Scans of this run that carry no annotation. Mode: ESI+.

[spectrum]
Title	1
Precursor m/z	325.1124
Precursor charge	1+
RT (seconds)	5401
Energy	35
Peak;ProductMz;I(rel) (%)
1;145.0821;2
2;162.9786;3
3;212.1035;2
4;247.0812;3
5;258.8035;8
6;268.1582;100
7;269.1952;38
8;271.0025;12
9;288.3504;7
10;288.9518;36
11;307.2651;11

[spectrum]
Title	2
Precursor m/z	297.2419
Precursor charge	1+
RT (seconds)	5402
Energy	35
Peak;ProductMz;I(rel) (%)
1;109.0854;2
2;122.9780;4
3;155.0525;3
4;169.0253;3
5;183.0388;2
6;197.0447;8
7;203.1671;6
8;211.2383;4
9;221.0897;6
10;223.1437;2
11;225.0724;3
12;233.2158;4
13;237.2226;10
14;239.0731;40
15;243.1882;3
16;251.2884;3
17;255.2532;5
18;257.0950;4
19;261.1353;5
20;279.2428;100
21;280.2766;4

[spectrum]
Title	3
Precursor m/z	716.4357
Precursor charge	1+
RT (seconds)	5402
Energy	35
Peak;ProductMz;I(rel) (%)
1;225.1003;3
2;308.9991;2
3;373.1176;3
4;374.1088;4
5;417.0892;4
6;505.1358;2
7;593.3303;4
8;595.2576;15
9;596.3224;10
10;611.2972;2
11;612.3038;3
12;681.0800;3
13;698.6079;7
14;699.2767;89
15;700.3082;100

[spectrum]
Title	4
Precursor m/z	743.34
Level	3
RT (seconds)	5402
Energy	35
Peak;ProductMz;I(rel) (%)
1;211.2605;6
2;221.1222;13
3;236.1250;4
4;267.3742;20
5;269.3712;3
6;313.3026;10
7;359.2150;3
8;373.2678;30
9;396.2891;5
10;411.1823;4
11;419.2504;6
12;441.0469;8
13;489.3361;22
14;533.1910;4
15;549.5029;8
16;595.6049;4
17;625.4022;14
18;639.1684;100
19;655.4357;15
20;679.5998;8
21;699.4153;60

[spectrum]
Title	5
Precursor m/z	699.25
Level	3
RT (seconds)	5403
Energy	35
Peak;ProductMz;I(rel) (%)
1;223.2623;15
2;225.0888;33
3;247.2277;17
4;248.6911;12
5;251.0249;12
6;267.4639;6
7;309.2605;16
8;313.2448;7
9;323.2368;26
10;327.5079;5
11;329.2902;12
12;372.9892;82
13;401.3951;9
14;471.6347;7
15;489.1220;25
16;491.0374;9
17;551.3664;7
18;593.3970;11
19;595.3819;100
20;611.1523;12
21;655.2438;24
22;681.0915;15

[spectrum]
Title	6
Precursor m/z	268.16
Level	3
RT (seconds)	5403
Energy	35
Peak;ProductMz;I(rel) (%)
1;212.1673;100
2;252.1296;8

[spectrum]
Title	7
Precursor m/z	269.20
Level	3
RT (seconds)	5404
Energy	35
Peak;ProductMz;I(rel) (%)
1;212.2563;89
2;213.0997;100
3;253.2322;22

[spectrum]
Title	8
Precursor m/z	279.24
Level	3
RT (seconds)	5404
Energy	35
Peak;ProductMz;I(rel) (%)
1;94.9452;40
2;96.9485;15
3;109.0181;16
4;120.8352;22
5;123.1159;15
6;125.0302;18
7;134.9541;30
8;147.1669;48
9;149.0230;32
10;161.1725;18
11;168.9384;34
12;173.2693;32
13;180.9904;16
14;182.9834;75
15;187.2339;31
16;193.1151;26
17;203.2816;16
18;208.0643;17
19;221.1595;91
20;237.1458;56
21;243.3139;38
22;261.2634;100

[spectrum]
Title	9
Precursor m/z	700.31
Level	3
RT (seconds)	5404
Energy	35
Peak;ProductMz;I(rel) (%)
1;225.0454;24
2;226.0438;23
3;250.2536;10
4;313.0707;18
5;314.1778;22
6;360.4119;8
7;373.3923;9
8;416.8337;11
9;464.5766;10
10;492.4943;10
11;507.1472;10
12;507.8973;15
13;593.1560;17
14;595.3904;100
15;596.4486;50
16;610.7114;19
17;612.5954;16
18;655.0794;8
19;656.3622;24
20;656.9791;26
21;681.4585;16
22;682.2947;8

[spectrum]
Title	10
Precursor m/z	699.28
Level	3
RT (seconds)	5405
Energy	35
Peak;ProductMz;I(rel) (%)
1;278.9810;22
2;315.2109;9
3;339.1828;29
4;353.2444;9
5;355.5859;26
6;397.0635;25
7;401.1980;25
8;417.4116;20
9;445.3151;35
10;490.8534;11
11;531.5363;10
12;549.3638;23
13;551.6764;14
14;595.2519;100
15;655.1451;20

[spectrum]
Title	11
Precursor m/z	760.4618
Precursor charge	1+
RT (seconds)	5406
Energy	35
Peak;ProductMz;I(rel) (%)
1;353.1025;2
2;373.1675;9
3;505.4004;2
4;593.1291;3
5;639.3379;22
6;655.3829;2
7;699.2930;6
8;743.1747;100

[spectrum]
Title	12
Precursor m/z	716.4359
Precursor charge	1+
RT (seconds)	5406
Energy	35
Peak;ProductMz;I(rel) (%)
1;353.0565;3
2;373.3032;3
3;417.2564;3
4;593.2189;2
5;595.3154;17
6;655.3309;3
7;698.7111;8
8;699.3426;100

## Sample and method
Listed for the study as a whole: food metagenome, blank sample
Instrument: LTQ-FT (Thermo Fisher Scientific)
Run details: food: Honey; organism: food metagenome
Title: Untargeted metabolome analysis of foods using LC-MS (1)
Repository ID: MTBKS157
